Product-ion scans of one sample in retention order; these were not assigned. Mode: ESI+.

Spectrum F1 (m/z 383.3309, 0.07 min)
STRONG, 10-100%:
365.2845; 156.9636; 366.4107; 301.0353; 323.0618; 175.1746
WEAK, 0-10%:
253.2917; 239.1626; 298.9186; 339.1926; 107.0677; 197.1876; 327.1088; 355.3608; 219.2022; 326.3533; 148.9205; 225.2256

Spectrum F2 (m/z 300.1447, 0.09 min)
STRONG, 10-100%:
282.1862; 283.2852; 241.0310; 212.2100; 272.0162; 268.3282
WEAK, 0-10%:
172.1776; 263.9294; 242.2780; 230.9480; 81.0737; 254.2546; 168.1552; 256.2574; 197.1652; 226.1573; 214.0899; 232.2487

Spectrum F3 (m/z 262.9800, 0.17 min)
STRONG, 10-100%:
132.1302; 245.2155; 105.0464; 205.0602
WEAK, 0-10%:
181.1042; 203.1895; 129.0774; 164.9690; 137.0934; 246.0829; 161.2110

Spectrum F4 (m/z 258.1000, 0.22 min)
STRONG, 10-100%:
241.1534; 230.2878; 216.1754; 199.1720; 221.9465; 58.0818; 233.1392; 135.0979; 211.8871; 182.1438
WEAK, 0-10%:
177.0038; 214.9583; 171.1660; 155.9327

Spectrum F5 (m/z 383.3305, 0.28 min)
STRONG, 10-100%:
365.3327; 383.3357; 285.2434
WEAK, 0-10%:
325.3180; 253.2322; 339.1777; 323.3338; 298.9496; 324.0684; 173.2003; 366.3758; 135.0967; 255.3129; 163.2089; 197.1876

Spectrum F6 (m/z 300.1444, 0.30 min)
STRONG, 10-100%:
283.2359; 282.2128; 240.9038; 237.2471; 212.1638; 256.1555; 214.9542; 255.2377; 244.1486; 148.1501
WEAK, 0-10%:
199.1785; 164.0894; 216.0738; 226.1910; 197.0438; 254.0262; 239.9959; 220.8274

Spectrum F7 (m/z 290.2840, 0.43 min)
STRONG, 10-100%:
273.2102; 227.1590; 272.2072; 248.9534; 169.0793; 231.1685; 204.9471; 244.2314; 217.9279; 206.0522; 185.1049
WEAK, 0-10%:
262.2626; 197.2133; 247.0987; 157.0734; 129.0079; 248.2065; 245.2723

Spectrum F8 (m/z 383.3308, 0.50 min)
STRONG, 10-100%:
365.2789; 323.0125; 247.2158; 366.1743; 157.1070; 163.1681; 253.2890; 175.1434; 347.1783
WEAK, 0-10%:
327.2180; 283.2570; 300.9366; 339.0850; 135.0589; 245.2109; 133.1610; 159.1790; 271.2117

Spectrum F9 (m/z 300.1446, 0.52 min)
STRONG, 10-100%:
282.1945; 283.0655; 257.1882; 240.9866; 264.1377; 179.9948; 160.0173
WEAK, 0-10%:
194.0074; 187.1647; 168.1544; 173.0110; 200.0475; 265.2442; 240.0909; 258.0464; 226.8108; 256.1686; 99.9222

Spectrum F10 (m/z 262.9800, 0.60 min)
STRONG, 10-100%:
132.0573; 245.1653; 104.9691
WEAK, 0-10%:
164.9638; 221.1618; 205.2124; 163.0850; 235.1818; 135.0547; 227.1107; 180.9391; 189.0663; 111.0851; 207.1040; 161.0387; 179.2006; 246.0248

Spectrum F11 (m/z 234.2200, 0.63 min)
STRONG, 10-100%:
234.2218; 128.9536

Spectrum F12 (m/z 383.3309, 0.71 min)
STRONG, 10-100%:
365.2651; 247.2188; 163.1754; 300.9862
WEAK, 0-10%:
257.1810; 323.1102; 298.9626; 245.2794; 366.2951; 285.1405; 341.1461; 199.1413; 159.1348; 271.2875; 325.1809; 157.0565; 355.3627; 137.1503

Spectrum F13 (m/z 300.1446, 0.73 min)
STRONG, 10-100%:
283.2049; 282.2353; 269.7943; 272.2344; 168.1299
WEAK, 0-10%:
229.0165; 194.1864; 139.1815; 240.1930; 173.0558; 222.2047; 212.2339; 257.0893; 209.2391; 271.2979

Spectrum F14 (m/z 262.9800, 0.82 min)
STRONG, 10-100%:
245.2617; 105.0554; 205.0730; 203.2016; 165.1315; 221.0370
WEAK, 0-10%:
146.0761; 175.1546; 181.1812; 127.0965; 151.1306; 219.1311; 248.2219; 137.0902; 159.1707; 95.1105; 222.0418

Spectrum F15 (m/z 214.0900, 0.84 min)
STRONG, 10-100%:
196.0974; 158.1105; 155.1499; 165.1803; 140.0127; 170.1795

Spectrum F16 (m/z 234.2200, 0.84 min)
STRONG, 10-100%:
234.2216; 128.9535

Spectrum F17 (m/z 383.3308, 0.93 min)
STRONG, 10-100%:
365.3277; 323.0510; 157.0971
WEAK, 0-10%:
243.2687; 366.3664; 324.1136; 347.1238; 301.1653; 118.9491; 253.2995; 239.1480; 175.1698; 296.2991; 257.2399; 355.2616; 325.0701; 267.2609; 298.8684

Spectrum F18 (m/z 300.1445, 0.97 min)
STRONG, 10-100%:
283.1504; 241.1714; 282.2234; 240.0542; 272.3131; 256.2828; 242.0117; 199.0800; 258.0579; 167.2115; 238.8749; 237.1479; 243.0930
WEAK, 0-10%:
197.9989; 167.9360; 218.1381; 128.1296; 97.9976

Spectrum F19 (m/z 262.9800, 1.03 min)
STRONG, 10-100%:
132.1110; 245.1350; 105.0557
WEAK, 0-10%:
205.0979; 165.0424; 245.9887; 217.2122; 189.2115

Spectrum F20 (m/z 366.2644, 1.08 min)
STRONG, 10-100%:
349.3684; 348.2652; 279.2679; 331.3429; 306.0728; 285.0396; 226.1979; 280.9496; 282.1302; 307.1999; 338.8913
WEAK, 0-10%:
308.1420; 324.3272; 283.9905; 309.1172; 165.0241; 292.3367; 142.1588

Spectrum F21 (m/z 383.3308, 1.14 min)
STRONG, 10-100%:
365.2731; 157.0518; 366.2510; 247.2812; 322.8824
WEAK, 0-10%:
175.1736; 300.9533; 107.0676; 299.0601; 271.2513; 215.1576; 285.3340; 239.2036; 253.1941; 185.1865; 217.2157; 325.1105; 159.1842

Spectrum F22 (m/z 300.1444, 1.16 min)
STRONG, 10-100%:
283.1028; 282.1513; 240.9641; 240.1788; 259.1206; 256.9201; 268.1738; 210.9535; 263.9102; 213.9177; 226.0977; 190.1495; 204.8945; 106.0864
WEAK, 0-10%:
264.9302; 274.0075; 215.9660; 258.2478

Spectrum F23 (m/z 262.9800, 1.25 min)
STRONG, 10-100%:
132.0800; 104.9672; 245.1830; 181.0628; 135.1239
WEAK, 0-10%:
165.0198; 205.0605; 227.2172; 189.2221; 249.0011; 203.1522; 179.0095; 246.3057

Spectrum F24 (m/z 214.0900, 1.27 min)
STRONG, 10-100%:
196.1852; 142.0058; 172.0883; 157.1498
WEAK, 0-10%:
173.1992; 158.1810

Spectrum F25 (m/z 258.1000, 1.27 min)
STRONG, 10-100%:
258.0990
WEAK, 0-10%:
142.1590

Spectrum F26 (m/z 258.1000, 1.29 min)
STRONG, 10-100%:
241.2290; 240.2256; 109.1037; 143.1357; 126.1561; 239.2701; 188.0992; 258.1004
WEAK, 0-10%:
112.9069; 168.0049; 200.2300; 171.0233; 198.0485; 114.1565; 172.8646; 156.0867; 128.1592; 231.9869

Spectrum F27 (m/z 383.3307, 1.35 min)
STRONG, 10-100%:
365.2850; 366.2538; 355.4214; 325.1140; 163.1845; 322.9590; 247.2746; 253.1454
WEAK, 0-10%:
219.1826; 295.1010; 243.2739; 201.1411; 300.9728; 298.9174; 157.0569; 135.1106; 324.0792; 257.2205

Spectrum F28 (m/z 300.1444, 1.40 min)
STRONG, 10-100%:
282.1396; 283.1845; 242.7427; 264.1855; 258.2010
WEAK, 0-10%:
141.1078; 198.2038; 198.9722; 157.8378; 230.1546; 255.1127; 129.0845; 240.0077; 215.0787; 133.9291

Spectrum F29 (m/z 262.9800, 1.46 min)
STRONG, 10-100%:
132.1046; 104.9908; 245.1813; 180.9724; 129.0536
WEAK, 0-10%:
164.9871; 205.0229; 189.1807; 109.1163; 137.1189; 219.1672; 153.1127; 111.1358; 217.1223

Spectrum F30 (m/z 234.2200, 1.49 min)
STRONG, 10-100%:
234.2215; 128.9534

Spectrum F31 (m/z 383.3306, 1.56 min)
STRONG, 10-100%:
365.3877; 247.2288
WEAK, 0-10%:
157.0777; 189.2389; 323.0105; 285.3040; 271.2754; 301.2042; 341.0850; 213.2245; 253.2356; 257.2769; 355.3435; 175.1888; 163.1748; 187.2302; 145.1712; 197.2255

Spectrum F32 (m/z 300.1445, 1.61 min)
STRONG, 10-100%:
282.2964; 283.2207; 214.9322; 241.0230; 213.1635; 254.1380; 256.1727; 242.1225; 265.2251
WEAK, 0-10%:
245.1641; 242.9364; 168.1483; 264.1389; 227.9211; 244.0525; 275.7328; 130.0939; 169.0303

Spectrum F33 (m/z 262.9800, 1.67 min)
STRONG, 10-100%:
132.0666; 245.2029; 105.0602; 181.0056; 221.0132; 165.0717
WEAK, 0-10%:
175.0781; 203.1823; 128.9753; 221.9213; 149.1338; 189.0374; 113.0513

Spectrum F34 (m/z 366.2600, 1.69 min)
STRONG, 10-100%:
349.3164; 348.3912; 279.2273; 281.0460; 306.9088; 331.4028; 282.0406; 306.0672; 322.3207; 308.0943; 155.1055; 285.0335; 283.1299; 226.1212; 308.9796; 191.2350; 324.2468; 265.2888

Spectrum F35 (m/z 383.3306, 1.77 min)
STRONG, 10-100%:
365.3376; 366.3556; 323.0782; 355.1420
WEAK, 0-10%:
157.1386; 325.2724; 175.1856; 189.1130; 299.1128; 253.3112; 285.2014; 241.1787; 211.2587; 271.2723; 269.2827; 129.0835; 257.1965; 109.0441

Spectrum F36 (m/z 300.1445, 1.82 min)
STRONG, 10-100%:
283.1538; 282.2550; 240.9089; 240.0565; 169.0125; 243.0946; 186.0833; 254.2188
WEAK, 0-10%:
284.1625; 88.0978; 268.1822; 164.9692; 265.0937; 153.9568; 138.0911; 123.9782; 198.9861; 272.1959

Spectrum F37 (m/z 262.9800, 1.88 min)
STRONG, 10-100%:
132.1772; 245.1979; 105.0520; 203.0364; 165.1606; 181.0725; 151.0106
WEAK, 0-10%:
120.9524; 221.1423; 227.2421; 119.1146; 243.9095; 205.0800; 128.9332; 192.0887

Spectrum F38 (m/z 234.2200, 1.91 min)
STRONG, 10-100%:
234.2217; 128.9535

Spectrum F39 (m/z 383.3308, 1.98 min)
STRONG, 10-100%:
365.2833; 247.1767; 366.2457; 323.0429; 157.0967; 325.2420
WEAK, 0-10%:
253.1470; 175.1496; 213.1926; 271.2101; 163.1791; 299.0385; 257.1853; 171.1501; 135.1537; 197.2232; 301.1613; 341.2086

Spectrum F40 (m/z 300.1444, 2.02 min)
STRONG, 10-100%:
283.1693; 282.2470; 239.9157; 256.0187; 117.0341; 215.0063; 242.0321; 154.2032; 243.0412; 270.1219; 189.1971; 124.0490; 241.1096
WEAK, 0-10%:
204.9898; 219.2366; 226.2105; 199.9136; 259.0871

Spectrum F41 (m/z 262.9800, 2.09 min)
STRONG, 10-100%:
132.0977; 245.2723; 105.0450
WEAK, 0-10%:
181.1474; 202.9880; 218.9352

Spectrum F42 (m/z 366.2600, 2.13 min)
STRONG, 10-100%:
349.2078; 348.2411; 331.3120; 279.1767; 322.1689; 309.0511; 285.2385; 307.1582; 358.0598
WEAK, 0-10%:
165.0562; 308.0683; 246.0721; 296.1352; 212.2582; 252.1726; 198.1930; 322.9398; 324.1174

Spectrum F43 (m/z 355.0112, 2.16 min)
STRONG, 10-100%:
308.9756; 337.0624; 294.9783; 293.0065; 279.1252
WEAK, 0-10%:
311.0736; 297.1280; 247.1269; 336.2020; 238.9604; 255.1074

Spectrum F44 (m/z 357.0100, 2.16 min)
STRONG, 10-100%:
357.0086; 311.0030; 296.9872; 247.0927
WEAK, 0-10%:
267.0130; 252.9971; 313.0183; 338.9974; 143.0815; 295.0089; 295.9943; 240.9976; 310.0084; 248.0952

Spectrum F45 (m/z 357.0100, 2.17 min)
STRONG, 10-100%:
339.1182; 311.0229; 297.0207; 294.9849; 312.0643; 299.1642; 338.2287; 312.9344; 265.3002; 298.1541
WEAK, 0-10%:
241.0111; 334.0202; 340.0277; 247.1562; 179.2311; 283.3404; 139.0699; 259.1314

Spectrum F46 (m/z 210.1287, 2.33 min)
STRONG, 10-100%:
192.0957; 193.1019; 191.0896; 150.0852
WEAK, 0-10%:
151.0915; 149.0790

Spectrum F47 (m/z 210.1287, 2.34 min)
STRONG, 10-100%:
192.0467; 193.0571; 191.0463

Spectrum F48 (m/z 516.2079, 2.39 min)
STRONG, 10-100%:
499.1882; 401.2114; 498.3651; 481.2433; 429.2217
WEAK, 0-10%:
497.3015; 463.1934; 445.0877

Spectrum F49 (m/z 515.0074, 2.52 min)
STRONG, 10-100%:
186.9953; 268.9983; 104.9921

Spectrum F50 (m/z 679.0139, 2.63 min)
STRONG, 10-100%:
268.9985; 186.9954; 104.9921

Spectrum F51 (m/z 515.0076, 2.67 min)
STRONG, 10-100%:
186.9953; 268.9984; 104.9921

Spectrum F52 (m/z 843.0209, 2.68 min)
STRONG, 10-100%:
678.9292; 760.9400; 514.9681
WEAK, 0-10%:
596.9492

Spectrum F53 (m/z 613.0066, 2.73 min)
STRONG, 10-100%:
226.9881; 268.9986; 186.9954; 144.9849; 104.9921
WEAK, 0-10%:
241.0038; 285.1770; 367.1805; 203.1744; 308.9911; 202.9698

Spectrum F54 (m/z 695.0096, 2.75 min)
STRONG, 10-100%:
226.9879; 268.9982; 186.9952; 390.9934
WEAK, 0-10%:
104.9920; 367.1789; 285.1758; 144.9849; 284.9714; 308.9909; 202.9698; 241.0034; 128.9528

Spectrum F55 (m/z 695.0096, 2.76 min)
STRONG, 10-100%:
636.9986; 531.1474; 651.0093; 613.1367; 636.1795
WEAK, 0-10%:
472.9839

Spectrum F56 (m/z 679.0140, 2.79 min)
STRONG, 10-100%:
268.9984; 186.9954; 104.9921

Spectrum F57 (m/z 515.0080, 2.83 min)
STRONG, 10-100%:
186.9954; 268.9984; 104.9921

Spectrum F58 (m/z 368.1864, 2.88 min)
STRONG, 10-100%:
204.1803; 104.9921; 128.9535
WEAK, 0-10%:
186.9951; 286.1828

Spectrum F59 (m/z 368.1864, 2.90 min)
STRONG, 10-100%:
286.1994; 286.9929; 187.0016
WEAK, 0-10%:
351.3418; 350.3698; 204.2207

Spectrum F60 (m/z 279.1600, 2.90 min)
STRONG, 10-100%:
149.0233
WEAK, 0-10%:
220.9706; 261.2198; 196.9407; 120.9655; 156.9488; 262.1806

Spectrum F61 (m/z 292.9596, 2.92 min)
STRONG, 10-100%:
128.9536
WEAK, 0-10%:
234.9178

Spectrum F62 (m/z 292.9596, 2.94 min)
STRONG, 10-100%:
275.2216; 128.9800; 191.0549; 233.2698; 247.2584; 143.1507
WEAK, 0-10%:
235.1768; 237.2079; 173.1925; 205.1574; 265.2939; 239.2722; 170.1335; 276.1397; 223.2322; 144.1826; 248.1396; 195.2450

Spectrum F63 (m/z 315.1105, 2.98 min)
STRONG, 10-100%:
255.1130; 283.1078; 255.1593; 256.1629; 241.0976; 153.1284; 135.1166; 287.1410; 297.1247; 156.9481; 269.1299
WEAK, 0-10%:
154.1293; 171.1387; 243.1135; 157.0517; 187.1108; 232.9350; 194.0222

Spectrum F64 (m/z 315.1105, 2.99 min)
STRONG, 10-100%:
255.0788; 283.0525; 297.0894; 256.0784; 85.0456
WEAK, 0-10%:
269.1968; 153.0519; 285.1136; 287.0971

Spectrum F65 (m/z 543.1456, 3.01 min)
STRONG, 10-100%:
453.3406; 525.4130; 461.0407; 526.3400; 485.3017; 484.3335; 385.1187; 374.9460; 524.4834; 463.3742; 499.1967; 398.3103; 483.1832
WEAK, 0-10%:
511.4549; 467.3427; 297.2248; 425.2915; 533.9030

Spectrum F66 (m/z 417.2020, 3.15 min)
STRONG, 10-100%:
128.9535; 334.8646; 308.8841; 259.1297; 274.9088; 357.1450; 250.8352; 399.2982; 310.2555; 112.9502; 90.9599

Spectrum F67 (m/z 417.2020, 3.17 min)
STRONG, 10-100%:
399.3055; 357.1790; 381.3832; 359.0774; 373.0734; 259.0607; 334.9927; 400.3664; 358.1758
WEAK, 0-10%:
389.2727; 360.6773; 333.0663; 375.2427; 327.2950; 311.0329; 343.0580; 385.1613; 331.9505

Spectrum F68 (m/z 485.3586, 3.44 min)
STRONG, 10-100%:
184.1306; 385.2332; 302.1560
WEAK, 0-10%:
102.0903; 467.3460

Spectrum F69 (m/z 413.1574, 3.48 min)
STRONG, 10-100%:
413.1572
WEAK, 0-10%:
263.0889; 128.9537; 353.2048; 395.2977; 283.3349

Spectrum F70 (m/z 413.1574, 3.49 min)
STRONG, 10-100%:
395.3427; 353.0957; 396.2745; 331.1109; 377.2517; 371.1359; 315.3174; 355.2694; 394.4740; 328.1307; 326.2919; 293.3448; 285.1905
WEAK, 0-10%:
215.2495; 287.2146; 259.2581; 404.3794; 271.2762

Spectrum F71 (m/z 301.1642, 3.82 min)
STRONG, 10-100%:
240.2320; 255.1149; 264.0723; 207.2649; 134.1621; 96.0891; 245.0853; 117.9889; 258.9366

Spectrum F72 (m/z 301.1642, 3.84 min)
STRONG, 10-100%:
283.1432; 241.0164; 255.1691; 227.2097; 273.2363; 242.8452; 240.2263; 284.1407; 260.0609; 245.1700; 258.3011; 209.9375
WEAK, 0-10%:
265.1468; 191.1632; 198.0456; 225.2754; 209.1699; 257.2899

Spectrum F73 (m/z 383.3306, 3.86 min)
STRONG, 10-100%:
365.3355; 327.2791; 291.2608; 325.3333; 323.1495; 271.3214
WEAK, 0-10%:
249.2235; 157.1008; 285.2829; 163.1095; 257.2742; 301.0691; 366.3738; 339.2361; 243.2870; 217.2741; 225.1422; 296.3022

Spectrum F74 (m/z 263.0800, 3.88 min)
STRONG, 10-100%:
132.0903; 245.2606; 105.1284; 205.1018; 203.0945
WEAK, 0-10%:
149.1603; 221.0870; 135.1085; 217.1896; 227.1828; 219.2038; 165.1399; 151.0935

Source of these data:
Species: Homo sapiens
Instrument: LTQ Velos ETD
Study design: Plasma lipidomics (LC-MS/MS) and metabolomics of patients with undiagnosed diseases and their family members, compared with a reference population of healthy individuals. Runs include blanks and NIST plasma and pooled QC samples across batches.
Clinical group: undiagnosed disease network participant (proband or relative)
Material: blood plasma
Method: LC-MS/MS lipidomics, positive mode
Data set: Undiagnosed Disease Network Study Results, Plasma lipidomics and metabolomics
